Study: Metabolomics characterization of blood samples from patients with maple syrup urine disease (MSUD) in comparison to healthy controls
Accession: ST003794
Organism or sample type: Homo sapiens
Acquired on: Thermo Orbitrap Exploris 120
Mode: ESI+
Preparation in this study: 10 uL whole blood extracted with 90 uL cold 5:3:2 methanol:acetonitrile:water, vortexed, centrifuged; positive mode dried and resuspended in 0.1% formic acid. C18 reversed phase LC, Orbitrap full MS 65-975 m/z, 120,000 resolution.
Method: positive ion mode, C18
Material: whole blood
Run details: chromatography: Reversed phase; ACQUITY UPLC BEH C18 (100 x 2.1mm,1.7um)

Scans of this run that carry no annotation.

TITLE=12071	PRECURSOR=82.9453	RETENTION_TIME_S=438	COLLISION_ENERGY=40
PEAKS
55.055 <100>
82.945 <22>
56.050 <4>
53.003 <4>

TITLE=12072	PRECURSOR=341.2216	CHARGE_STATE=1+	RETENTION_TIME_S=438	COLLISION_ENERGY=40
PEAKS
299.175 <100>
241.096 <32>
187.087 <23>
112.896 <16>
73.047 <15>
300.177 <14>
215.081 <12>
256.121 <11>
139.915 <11>
91.058 <8>
200.071 <6>
303.079 <5>
243.114 <5>
299.057 <5>
80.948 <4>
96.082 <3>
100.112 <3>
114.091 <3>

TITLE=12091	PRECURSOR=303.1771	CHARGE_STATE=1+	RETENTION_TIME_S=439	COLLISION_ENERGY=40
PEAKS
303.177 <100>
112.895 <1>

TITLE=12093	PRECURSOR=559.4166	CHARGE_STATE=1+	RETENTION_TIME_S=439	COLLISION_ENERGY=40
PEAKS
177.088 <100>
193.119 <70>
179.104 <66>
309.203 <51>
441.317 <51>
163.072 <15>
442.317 <9>
96.056 <7>
325.233 <7>
178.090 <7>
310.205 <6>
209.150 <6>
112.896 <6>
367.243 <5>
194.121 <5>
191.103 <4>
139.914 <4>
195.134 <4>

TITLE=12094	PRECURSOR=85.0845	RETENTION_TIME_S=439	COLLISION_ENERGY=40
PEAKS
58.066 <100>
69.070 <97>

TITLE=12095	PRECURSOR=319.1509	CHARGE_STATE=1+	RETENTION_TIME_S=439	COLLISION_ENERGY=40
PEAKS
319.151 <100>
112.896 <7>
256.264 <2>
114.893 <2>
106.910 <1>
125.929 <1>

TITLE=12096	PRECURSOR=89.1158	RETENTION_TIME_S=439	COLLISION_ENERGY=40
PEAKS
89.116 <100>
72.045 <96>
72.081 <11>
71.069 <6>
73.048 <5>

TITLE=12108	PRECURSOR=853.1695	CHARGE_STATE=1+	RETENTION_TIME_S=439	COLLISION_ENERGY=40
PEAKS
853.172 <100>
112.897 <57>
309.200 <36>
213.967 <33>
177.089 <29>
303.054 <28>
179.103 <25>
114.893 <22>
237.146 <20>
367.248 <19>
139.916 <14>
86.096 <14>
449.457 <12>
155.064 <11>
290.361 <11>

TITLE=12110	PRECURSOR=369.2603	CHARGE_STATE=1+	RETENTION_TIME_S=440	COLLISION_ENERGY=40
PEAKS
179.104 <100>
369.260 <33>
253.177 <32>
177.088 <18>
193.119 <17>
96.056 <10>
195.134 <10>
180.106 <7>
165.088 <5>
309.202 <4>
237.145 <4>
251.161 <4>

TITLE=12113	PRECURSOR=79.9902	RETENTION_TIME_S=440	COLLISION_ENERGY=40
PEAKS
53.039 <100>

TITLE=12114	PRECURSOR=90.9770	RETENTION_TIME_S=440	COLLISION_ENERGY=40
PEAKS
65.039 <100>
69.095 <16>
67.813 <15>

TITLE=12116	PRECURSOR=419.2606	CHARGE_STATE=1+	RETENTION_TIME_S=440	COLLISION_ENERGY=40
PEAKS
419.260 <100>
419.469 <1>
418.992 <1>

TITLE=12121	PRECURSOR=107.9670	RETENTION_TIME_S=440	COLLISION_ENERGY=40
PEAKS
67.055 <100>
81.070 <23>
93.058 <13>
68.094 <12>

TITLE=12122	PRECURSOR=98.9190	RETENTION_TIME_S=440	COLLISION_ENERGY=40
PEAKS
98.919 <100>
58.066 <22>
57.071 <10>

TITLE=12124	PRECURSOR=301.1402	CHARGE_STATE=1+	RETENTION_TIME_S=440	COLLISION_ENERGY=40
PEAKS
301.143 <100>
98.919 <10>
114.892 <7>
139.913 <4>
96.921 <4>
112.895 <4>
88.075 <2>
259.951 <2>
242.100 <2>
89.059 <2>

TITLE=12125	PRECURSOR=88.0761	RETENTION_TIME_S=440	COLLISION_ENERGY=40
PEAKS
88.076 <100>
72.045 <23>
70.066 <12>
55.055 <5>
53.003 <3>

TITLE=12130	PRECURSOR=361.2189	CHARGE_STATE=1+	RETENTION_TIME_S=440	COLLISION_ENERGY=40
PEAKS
361.219 <100>
361.432 <1>
361.051 <1>
361.005 <1>
361.388 <1>

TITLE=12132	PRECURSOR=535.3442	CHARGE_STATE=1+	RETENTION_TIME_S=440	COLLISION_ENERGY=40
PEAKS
535.344 <100>
477.301 <3>
112.896 <3>
299.061 <2>
114.893 <1>
73.047 <1>
149.045 <1>
281.054 <1>
139.915 <1>
478.301 <1>

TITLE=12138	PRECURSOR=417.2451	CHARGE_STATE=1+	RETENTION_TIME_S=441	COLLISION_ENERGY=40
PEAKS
417.245 <100>
112.895 <14>
114.893 <8>
139.914 <7>
96.921 <5>
73.047 <4>
98.919 <4>
346.973 <3>
89.060 <3>
119.085 <2>
126.004 <2>
85.072 <2>
57.910 <2>
91.057 <2>

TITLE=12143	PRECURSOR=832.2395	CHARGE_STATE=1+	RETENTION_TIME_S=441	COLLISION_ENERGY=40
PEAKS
355.069 <100>
73.047 <97>
299.061 <64>
149.045 <35>
91.058 <35>
239.094 <32>
285.009 <32>
225.042 <26>
167.055 <22>
221.084 <21>
356.069 <19>
281.050 <17>
268.978 <14>
359.027 <14>
344.975 <14>
266.998 <11>
283.029 <11>
429.088 <11>

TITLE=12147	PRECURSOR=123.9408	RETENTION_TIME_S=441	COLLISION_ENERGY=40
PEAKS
81.069 <100>
61.927 <91>

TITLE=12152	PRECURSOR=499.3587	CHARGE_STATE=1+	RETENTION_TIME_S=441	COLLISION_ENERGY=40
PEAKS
177.088 <100>
193.119 <80>
179.104 <67>
309.203 <52>
441.319 <22>
163.072 <19>
112.896 <16>
325.233 <11>
96.056 <8>
139.914 <8>
209.151 <8>
114.892 <7>
96.922 <7>
310.205 <6>
194.123 <6>
193.159 <6>
303.046 <5>
442.318 <5>

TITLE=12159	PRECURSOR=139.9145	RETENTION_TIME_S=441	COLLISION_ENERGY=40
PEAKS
112.087 <100>
116.972 <81>
69.070 <66>
95.086 <63>
85.076 <49>
93.069 <37>
121.102 <36>
67.055 <33>
98.071 <31>
57.935 <31>
58.066 <30>
97.065 <28>
81.070 <27>

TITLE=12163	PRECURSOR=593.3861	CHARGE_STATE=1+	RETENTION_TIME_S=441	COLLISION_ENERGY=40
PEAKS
593.386 <100>
112.896 <15>
114.893 <9>
535.345 <7>
139.914 <5>
65.928 <3>
65.935 <3>
303.059 <2>

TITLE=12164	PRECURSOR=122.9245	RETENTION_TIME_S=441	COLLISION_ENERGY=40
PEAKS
81.071 <100>
80.050 <52>
82.013 <41>

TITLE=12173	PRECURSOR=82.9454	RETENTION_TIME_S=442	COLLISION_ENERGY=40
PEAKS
55.055 <100>
82.945 <30>
56.050 <5>
53.003 <5>
53.039 <4>

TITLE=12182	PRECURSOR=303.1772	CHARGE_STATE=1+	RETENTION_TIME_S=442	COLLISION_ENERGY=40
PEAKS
303.177 <100>
112.896 <1>

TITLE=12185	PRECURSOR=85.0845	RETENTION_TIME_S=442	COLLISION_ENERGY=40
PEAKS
58.066 <100>
69.070 <69>
79.078 <57>

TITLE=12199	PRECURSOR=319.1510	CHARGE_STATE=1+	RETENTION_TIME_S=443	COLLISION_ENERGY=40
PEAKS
319.151 <100>
112.895 <10>
303.037 <6>
114.893 <3>
256.263 <2>
116.891 <2>
155.072 <1>
87.922 <1>

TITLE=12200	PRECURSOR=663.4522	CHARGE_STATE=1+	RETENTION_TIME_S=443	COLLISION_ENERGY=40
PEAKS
327.077 <100>
383.140 <61>
439.202 <53>
57.070 <40>
495.264 <33>
551.326 <31>
607.388 <29>
251.046 <17>
328.081 <13>
440.207 <9>
384.141 <8>
663.459 <8>
608.390 <8>
552.336 <7>
496.268 <6>
112.896 <5>
147.116 <5>
303.038 <5>
